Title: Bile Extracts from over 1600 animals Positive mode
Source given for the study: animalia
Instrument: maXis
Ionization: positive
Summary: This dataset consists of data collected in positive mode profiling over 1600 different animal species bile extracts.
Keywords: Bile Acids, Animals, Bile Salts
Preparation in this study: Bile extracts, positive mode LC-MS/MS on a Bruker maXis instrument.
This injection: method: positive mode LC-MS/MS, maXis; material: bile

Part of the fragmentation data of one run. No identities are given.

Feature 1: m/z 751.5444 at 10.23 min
158.9567 4
216.9234 17
218.9211 4
226.9489 10
284.8896 3
683.4167 7
683.5530 100
684.4315 3
684.5600 40
685.3592 3
685.5583 16
686.5579 3
749.5397 6
751.5397 8

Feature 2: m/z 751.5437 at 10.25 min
158.9617 9
216.8943 5
216.9228 9
218.9168 3
226.9454 8
412.8444 3
683.4479 10
683.5517 100
684.3881 6
684.5585 68
685.4896 6
685.5728 14
686.5661 3
751.5441 6

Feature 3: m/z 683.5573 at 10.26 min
158.9628 3
176.0711 2
200.9500 2
216.9191 18
218.9139 4
226.9479 11
284.9925 2
342.8714 3
346.2390 2
352.8981 3
618.5269 3
681.4086 3
681.5670 5
683.5569 100

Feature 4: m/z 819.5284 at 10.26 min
158.9635 10
200.9491 5
216.9188 27
218.9124 5
226.9493 21
410.8505 4
463.2164 5
683.4477 9
683.5549 100
684.5602 39
685.4977 5
685.5445 14
686.5800 4
751.5234 7

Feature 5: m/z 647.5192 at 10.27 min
135.0027 5
160.9778 2
172.0287 3
212.9205 2
217.0138 4
226.9256 3
260.0435 2
304.9766 2
373.2391 3
407.9477 2
580.4971 2
627.5111 2
645.4920 25
647.5164 100

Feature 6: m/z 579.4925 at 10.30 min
128.9567 1
158.9604 1
172.9800 1
209.0722 1
226.9559 1
238.9499 1
244.9550 1
274.0973 1
359.0095 1
373.2053 1
577.4717 2
579.4906 100

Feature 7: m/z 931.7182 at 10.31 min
158.9651 11
200.9433 5
204.0680 7
210.8965 6
226.9488 43
265.9543 5
352.8897 5
360.3244 5
362.8944 5
362.9294 7
454.9623 5
457.1297 5
806.6218 7
931.7200 100

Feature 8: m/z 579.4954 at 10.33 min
158.9554 24
164.9194 28
172.9841 19
176.0645 19
250.2494 18
318.9659 18
577.3831 19
577.4810 100

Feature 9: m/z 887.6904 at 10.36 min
158.9649 25
216.9210 4
218.9095 4
226.8987 5
226.9500 77
227.9539 4
294.9109 5
294.9471 7
353.1790 3
410.8528 4
420.8567 4
420.8778 6
683.5375 10
887.6903 100

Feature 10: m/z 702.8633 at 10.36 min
158.9656 25
162.0505 3
216.9267 3
226.9150 11
226.9520 100
227.9493 7
294.9366 6
362.9297 8
421.3070 5
430.9128 3
433.0046 3
637.5023 6
638.5160 3
699.5525 3

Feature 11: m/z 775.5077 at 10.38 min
158.9626 100
159.9680 4
161.0149 3
226.9520 10
637.4803 5
637.5024 5
638.4898 4
638.5295 3
639.4081 4
639.5311 30
640.5146 17
641.5243 6
707.5106 15
708.5229 6

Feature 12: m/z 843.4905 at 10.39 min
158.9631 79
226.9489 100
227.9572 4
639.5088 3

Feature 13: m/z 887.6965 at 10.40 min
132.9826 13
134.9979 8
158.9671 7
200.9517 8
204.0625 6
204.9837 9
221.0760 5
226.9530 20
269.9418 5
822.5825 6
887.6946 100

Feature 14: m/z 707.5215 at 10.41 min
639.3515 6
639.4097 6
639.5410 100
640.4426 8
640.5391 51
641.5453 10
643.5092 9
657.5589 5
704.5319 6
705.3994 8
705.4843 15
705.5320 29
705.5887 8
707.5120 36

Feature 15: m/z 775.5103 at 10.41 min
158.9636 100
159.9694 3
639.4307 2
639.5334 35
640.5389 21
641.5333 4
707.5221 9
708.5271 8
775.5064 3

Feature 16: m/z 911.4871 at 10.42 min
158.9651 34
226.9491 100
227.2036 4
227.9533 7
294.9377 18

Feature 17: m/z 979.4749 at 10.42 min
158.9640 23
226.9510 100
227.9477 4
228.9566 2
294.8809 3
294.9388 17
362.9221 6

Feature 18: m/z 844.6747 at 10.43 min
158.9637 80
226.9517 100
639.5336 6
640.5346 3
844.6752 43

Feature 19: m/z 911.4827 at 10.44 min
158.9643 26
226.9514 100
227.9541 4
294.9369 14

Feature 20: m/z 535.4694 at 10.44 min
228.2318 6
532.4583 5
535.4686 100

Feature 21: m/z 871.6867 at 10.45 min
190.9707 3
202.0397 2
226.9559 3
228.1996 2
243.9407 2
254.9764 3
268.9447 2
807.6002 3
867.6232 2
869.6871 8
869.7482 2
871.6917 100

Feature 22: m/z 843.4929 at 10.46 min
158.9630 74
176.9729 2
226.9510 100
227.9576 6
639.4876 3
639.5242 3

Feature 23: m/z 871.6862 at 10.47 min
216.9261 4
226.9536 12
254.0697 3
254.9841 4
270.9683 4
294.9420 3
362.9287 3
734.5370 3
738.5788 3
868.6066 3
869.5877 3
869.6774 5
871.6878 100

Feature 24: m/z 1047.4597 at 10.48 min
158.9635 13
216.9144 3
226.9511 100
227.9501 2
294.8805 3
294.9383 13
358.9698 4
362.9227 20
363.9264 2
430.9110 9

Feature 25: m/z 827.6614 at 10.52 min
158.9543 5
172.9675 2
213.0146 5
216.9234 5
218.9240 3
226.9316 6
226.9534 10
320.1171 3
352.8770 2
420.8725 2
427.0049 2
488.8779 2
825.6541 13
827.6605 100

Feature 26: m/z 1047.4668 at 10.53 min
158.9205 2
158.9423 6
158.9637 10
226.9506 100
227.9617 5
294.9381 14
362.9239 14
363.9398 5
430.9191 8

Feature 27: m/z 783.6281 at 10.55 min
158.9676 6
175.0194 2
226.9463 7
312.0583 2
640.4778 2
644.5127 2
781.4033 2
781.6153 38
783.6257 100

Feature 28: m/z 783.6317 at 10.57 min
132.9531 1
207.9543 1
226.9482 5
228.2026 1
270.9594 1
311.0324 1
337.2302 1
381.2999 1
681.9916 1
781.4589 4
781.5182 3
781.6068 18
783.6329 100

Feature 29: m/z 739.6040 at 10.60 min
158.9623 5
212.9956 2
216.9279 3
226.9620 4
241.0661 2
332.9797 3
679.5484 2
679.6136 2
737.5880 56
739.6056 100

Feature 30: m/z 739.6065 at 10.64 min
176.0522 1
200.9488 2
226.9553 2
243.8886 1
286.0477 1
328.9694 1
362.9254 1
386.2291 1
430.9141 1
616.4692 1
737.3839 1
737.4326 2
737.5933 24
739.6047 100

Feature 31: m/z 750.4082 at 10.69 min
135.0075 2
158.9683 3
226.9498 3
270.9736 4
693.3500 4
695.3564 3
709.2264 5
709.3784 100
710.2326 2
710.3857 50
711.2517 3
711.3716 50
712.3864 15
713.3794 3

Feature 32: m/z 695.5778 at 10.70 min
132.9870 1
158.9610 4
200.9511 1
213.0693 1
216.9180 5
217.9125 1
218.9216 4
226.9469 8
358.9571 1
362.9193 1
425.2170 1
692.5419 1
693.5633 44
695.5793 100

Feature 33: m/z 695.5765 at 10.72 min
158.9357 1
158.9655 2
216.9220 3
218.9161 1
226.9485 7
284.9106 1
693.3788 2
693.5598 36
695.5779 100

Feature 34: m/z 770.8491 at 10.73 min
148.9525 3
158.9602 19
176.0666 6
226.8828 4
226.9487 100
227.9504 5
228.9591 3
294.9331 5
345.2421 3
362.9264 13
430.9102 5
500.9237 3
704.5675 3
768.5026 3

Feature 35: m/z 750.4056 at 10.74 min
135.0019 9
158.9686 11
162.0187 7
200.9476 7
226.9571 17
270.9725 10
709.2546 11
709.3732 100
710.2889 11
710.3857 59
711.2557 14
711.3635 54
712.3737 16
713.3869 8

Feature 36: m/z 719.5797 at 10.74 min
158.9601 8
176.0654 14
226.9536 17
243.9476 6
249.9132 5
312.0357 7
323.0500 4
353.2298 4
380.9174 6
515.3481 5
587.5419 5
719.5776 100

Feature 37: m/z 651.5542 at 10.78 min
111.0406 2
158.9695 5
175.0235 3
176.0674 4
177.0699 2
226.9536 3
240.9549 3
242.8965 2
243.9440 3
244.0291 3
312.0406 3
333.0128 2
649.5381 14
651.5551 100

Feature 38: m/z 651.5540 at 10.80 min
130.0770 1
158.9662 2
175.0311 2
176.0645 5
226.9513 4
256.9539 1
270.9872 1
312.0276 1
320.9779 1
581.4367 1
649.3486 1
649.4564 4
649.5349 20
651.5530 100

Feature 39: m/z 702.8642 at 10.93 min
158.9246 2
158.9611 22
162.0574 4
226.9051 5
226.9505 100
227.9527 2
228.9559 4
294.9417 5
362.9250 10
430.8979 5

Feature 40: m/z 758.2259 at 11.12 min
158.9652 20
167.0578 35
216.9180 20
225.0440 32
226.9476 54
239.0914 39
281.0515 21
299.0578 100
300.0642 18
344.9740 20
355.0649 18
359.0167 57
415.0231 21
417.0180 19

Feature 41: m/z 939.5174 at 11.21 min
158.9637 29
226.9522 100
227.9573 3
294.9410 18

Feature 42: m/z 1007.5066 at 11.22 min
158.9624 21
226.8732 2
226.9509 100
227.9553 3
294.9394 13
362.9320 5

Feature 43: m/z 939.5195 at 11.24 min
158.9641 26
226.9513 100
227.9550 5
294.9391 19

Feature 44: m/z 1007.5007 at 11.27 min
158.9632 20
226.9503 100
227.9586 2
294.9388 11
362.9224 10
363.9282 2

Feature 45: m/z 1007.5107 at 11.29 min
158.9648 26
226.9504 100
227.9548 3
294.9394 11
362.9295 8

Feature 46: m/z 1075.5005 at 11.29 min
158.9661 12
226.9527 100
227.9422 3
294.9410 21
358.9560 2
362.9253 13
430.9190 11

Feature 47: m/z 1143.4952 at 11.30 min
158.9608 3
226.9520 100
227.9475 6
249.0392 3
294.9372 27
362.9261 37
430.7645 3
430.9160 16
431.9138 4
498.8714 4
498.8992 9

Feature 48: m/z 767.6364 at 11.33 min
158.9617 9
226.8870 4
226.9496 62
263.8338 3
269.0572 3
294.9420 7
356.0650 3
362.9165 8
426.9531 4
430.9196 5
630.5433 3
765.5339 4
765.6095 24
767.6350 100

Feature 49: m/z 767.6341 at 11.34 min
158.9634 17
226.9513 91
283.2487 5
294.9395 12
362.9254 19
400.1447 4
430.9195 8
563.4782 4
702.5504 5
765.5424 4
765.6144 21
767.6387 100

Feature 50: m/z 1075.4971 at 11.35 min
158.9647 10
213.0122 3
226.9033 8
226.9497 100
227.9558 3
228.9510 5
247.2395 4
294.9414 19
362.8827 5
362.9279 21
430.9151 16

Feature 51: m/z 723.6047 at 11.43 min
158.9681 5
205.0406 2
226.9177 2
226.9537 10
243.9351 2
353.2370 2
721.4794 4
721.5757 15
723.6093 100

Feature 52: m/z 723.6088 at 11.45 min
134.9954 3
158.9613 4
176.0568 2
210.0491 4
216.9233 4
226.9504 11
243.9445 5
272.0425 2
380.9772 3
685.4380 4
721.4016 3
721.5281 5
721.6125 16
723.6098 100

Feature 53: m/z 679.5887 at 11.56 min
107.9641 5
134.9995 7
136.0047 4
158.9637 9
200.9446 12
203.0645 5
204.0631 8
226.9504 10
270.9749 25
272.0263 4
336.9288 4
677.5032 6
677.5481 5
679.5873 100

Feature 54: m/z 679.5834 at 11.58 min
134.9971 7
175.0398 5
200.9538 8
203.0670 5
226.9469 4
269.9849 4
270.9395 3
270.9855 13
336.9407 4
543.9806 3
677.5076 5
677.5752 16
679.5864 100

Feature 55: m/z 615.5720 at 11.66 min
135.0018 5
176.0617 4
208.9616 4
226.9528 8
298.8719 4
342.1637 4
615.5733 100

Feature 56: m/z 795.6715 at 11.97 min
134.9932 5
200.9592 5
226.9435 13
270.9761 7
329.9463 5
347.1582 9
793.5650 5
793.6111 6
795.6686 100

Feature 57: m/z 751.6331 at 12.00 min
134.9963 4
158.9615 9
200.9484 5
226.9526 17
270.9842 6
271.9573 5
303.1437 7
340.9557 5
381.2304 5
682.5562 3
749.5161 5
749.5540 4
749.5977 4
751.6407 100

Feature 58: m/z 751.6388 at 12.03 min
216.9038 5
226.9532 14
303.1316 5
305.1519 5
381.1870 5
381.2609 7
477.9550 5
613.5192 7
686.4265 5
749.5362 5
749.6085 7
751.6398 100

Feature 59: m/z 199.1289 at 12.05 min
138.0635 11
153.0801 9
155.0169 8
166.0766 5
169.0395 14
169.0858 16
181.1147 100
182.0672 5
182.1086 12

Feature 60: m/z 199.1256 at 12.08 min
137.0526 4
139.0343 4
148.9758 6
153.0455 9
153.0903 5
153.9918 4
154.0586 10
155.0285 7
160.9792 4
169.0345 10
169.0792 20
179.0881 5
181.1125 100
182.1161 23
